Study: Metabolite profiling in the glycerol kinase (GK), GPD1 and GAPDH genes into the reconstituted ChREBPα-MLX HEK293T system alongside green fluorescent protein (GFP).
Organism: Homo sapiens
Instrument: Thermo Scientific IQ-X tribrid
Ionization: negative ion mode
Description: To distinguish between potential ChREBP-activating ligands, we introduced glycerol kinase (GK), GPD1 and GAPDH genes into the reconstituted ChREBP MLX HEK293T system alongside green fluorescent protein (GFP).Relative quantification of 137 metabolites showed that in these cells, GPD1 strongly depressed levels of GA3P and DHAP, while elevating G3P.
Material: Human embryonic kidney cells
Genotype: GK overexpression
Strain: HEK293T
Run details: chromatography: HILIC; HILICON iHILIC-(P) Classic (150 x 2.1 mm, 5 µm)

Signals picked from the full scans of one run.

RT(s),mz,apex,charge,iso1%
560,425.080,2.8e4,-,-
560,358.947,2.8e4,-,-
560,323.028,2.3e4,-,-
560,135.496,1.6e4,-,-
560,89.044,1.4e4,-,-
560,293.982,1.3e4,-,-
562,131.046,1.3e5,-,-
562,219.562,5.4e4,2,23
562,519.051,4.6e4,-,-
562,349.054,4.4e4,-,-
562,440.132,4.2e4,1,17
562,152.002,2.7e4,-,-
562,356.999,2.6e4,-,-
562,199.001,2.1e4,-,-
563,325.071,7.5e4,-,-
563,766.017,2.4e4,-,-
563,787.987,2.3e4,-,-
563,445.015,1.3e4,-,-
565,317.099,1.6e5,1,11
565,174.041,1.4e5,-,-
565,275.088,6.4e4,-,-
565,333.094,2.9e4,-,-
565,209.030,2.6e4,-,-
565,465.476,2.1e4,-,-
565,748.054,1.4e4,-,-
565,113.049,1.3e4,-,-
566,308.978,9.7e4,-,-
566,211.001,4.9e4,-,-
566,770.023,1.3e4,-,-
566,72.009,1.3e4,-,-
568,587.978,1.9e5,1,27
568,252.490,1.7e5,-,-
568,545.968,1.5e5,1,25
568,112.986,1.5e5,-,-
568,770.470,1.4e5,2,52
568,271.464,1.3e5,-,-
568,543.938,1.3e5,1,12
568,281.464,1.2e5,2,26
568,535.948,1.0e5,2,39
568,264.976,1.0e5,2,26
